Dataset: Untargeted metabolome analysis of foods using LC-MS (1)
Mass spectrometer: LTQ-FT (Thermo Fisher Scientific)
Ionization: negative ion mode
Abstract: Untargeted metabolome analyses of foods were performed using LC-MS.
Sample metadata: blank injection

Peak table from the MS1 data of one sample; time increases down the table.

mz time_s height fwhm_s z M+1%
521.083 6253 1.6e3 13 - -
690.572 6253 1.6e3 48 - -
869.185 6253 1.3e3 27 - -
424.973 6253 1.1e3 32 - -
1109.743 6253 1.1e3 27 - -
633.620 6253 9.5e2 32 - -
475.343 6253 8.6e2 32 - -
501.212 6253 8.5e2 19 - -
421.245 6253 6.4e2 37 - -
409.270 6253 4.6e2 21 - -
712.540 6256 1.4e3 51 - -
527.337 6256 1.2e3 51 - -
515.300 6256 1.1e3 51 - -
453.265 6256 1.1e3 48 - -
394.617 6256 1.0e3 29 - -
481.996 6256 8.7e2 50 - -
503.264 6256 5.9e2 19 - -
743.526 6258 1.3e3 67 - -
789.447 6258 1.3e3 32 - -
758.527 6258 1.1e3 58 - -
963.544 6258 9.8e2 19 - -
471.183 6258 8.9e2 48 - -
579.226 6258 8.3e2 16 - -
516.728 6258 8.1e2 24 - -
514.242 6258 8.1e2 27 - -
550.142 6258 8.0e2 30 - -
452.296 6258 7.4e2 40 - -
613.842 6261 1.7e3 37 - -
371.226 6261 1.0e3 72 - -
496.345 6261 1.0e3 13 - -
464.276 6261 9.6e2 48 - -
289.184 6261 9.3e2 34 - -
598.318 6261 6.6e2 19 - -
552.460 6264 1.3e3 48 - -
715.537 6264 9.5e2 29 - -
593.355 6264 7.8e2 38 - -
403.216 6266 8.9e2 35 - -
317.215 6266 7.8e2 29 - -
327.218 6266 7.6e2 24 - -
687.542 6266 6.6e2 56 - -
391.289 6269 9.9e2 29 - -
635.270 6269 7.8e2 40 - -
465.254 6269 7.0e2 16 - -
476.218 6269 6.7e2 19 - -
427.211 6269 5.8e2 32 - -
577.228 6272 1.9e3 80 - -
547.272 6272 1.9e3 75 - -
417.287 6272 1.2e3 48 - -
549.270 6272 1.1e3 62 - -
603.280 6272 8.6e2 59 - -
281.249 6274 1.3e3 38 - -
552.435 6274 1.3e3 24 - -
634.294 6274 1.0e3 40 - -
701.540 6274 1.0e3 38 - -
521.096 6274 9.9e2 29 - -
545.238 6274 9.5e2 75 - -
587.254 6274 8.2e2 19 - -
518.266 6277 1.6e3 88 - -
607.238 6277 1.1e3 24 - -
787.500 6280 1.8e3 124 - -
442.266 6280 1.6e3 13 - -
440.287 6280 1.6e3 24 - -
472.277 6280 1.6e3 69 - -
566.346 6280 1.1e3 24 - -
707.310 6280 9.8e2 16 - -
555.266 6280 8.7e2 54 - -
571.363 6280 8.6e2 56 - -
619.274 6280 8.5e2 48 - -
1194.928 6280 8.3e2 30 - -
539.272 6280 6.6e2 38 - -
430.248 6282 1.4e3 19 - -
584.356 6282 1.2e3 106 - -
1381.063 6282 1.1e3 32 - -
854.490 6282 1.0e3 38 - -
517.471 6282 1.0e3 19 - -
743.509 6282 9.1e2 75 - -
537.348 6282 8.9e2 35 - -
639.361 6282 8.8e2 22 - -
947.163 6282 8.2e2 13 - -
446.225 6282 7.2e2 24 - -
613.823 6285 1.9e3 30 - -
1045.243 6285 1.1e3 62 - -
496.344 6285 9.7e2 19 - -
406.290 6285 8.7e2 30 - -
543.313 6285 7.6e2 19 - -
573.232 6285 7.2e2 30 - -
510.188 6285 7.1e2 24 - -
651.301 6288 2.1e3 85 - -
513.303 6288 1.8e3 103 - -
394.606 6288 1.2e3 62 - -
806.515 6288 1.2e3 75 - -
426.244 6288 1.2e3 56 - -
464.278 6288 9.7e2 14 - -
501.212 6288 8.6e2 19 - -
408.269 6291 2.0e3 11 - -
527.291 6291 1.5e3 16 - -
544.281 6291 1.4e3 122 - -
485.222 6291 1.3e3 22 - -
715.538 6291 1.3e3 16 - -
502.225 6291 8.8e2 16 - -
638.069 6291 7.5e2 32 - -
529.243 6291 6.4e2 16 - -
443.170 6291 6.3e2 24 - -
691.529 6293 1.6e3 67 - -
1166.265 6293 1.6e3 32 - -
782.455 6293 1.6e3 22 - -
1163.266 6293 1.3e3 56 - -
475.329 6293 1.2e3 83 - -
490.130 6293 1.2e3 64 - -
545.293 6293 1.1e3 38 - -
769.488 6293 8.9e2 30 - -
789.494 6293 8.8e2 19 - -
444.228 6296 1.9e3 35 - -
742.508 6296 1.8e3 22 - -
493.303 6296 1.6e3 32 - -
271.228 6296 1.3e3 14 - -
660.310 6296 9.6e2 32 - -
919.515 6309 2.1e3 16 - -
448.541 6309 2.1e3 31 - -
958.409 6309 1.6e3 18 - -
957.133 6311 2.1e3 21 - -
920.555 6311 1.9e3 14 - -
516.728 6311 1.9e3 24 - -
482.752 6311 1.3e3 16 - -
517.596 6314 2.1e3 29 - -
747.870 6314 2.0e3 14 - -
450.790 6314 2.0e3 31 - -
127.332 6314 1.6e3 26 - -
789.166 6316 2.1e3 24 - -
424.949 6316 1.8e3 24 - -
453.786 6318 2.2e3 12 - -
235.926 6318 1.9e3 16 - -
450.226 6321 1.8e3 7 - -
690.586 6349 5.8e2 19 - -
613.856 6349 5.4e2 24 - -
613.823 6365 5.0e2 31 - -
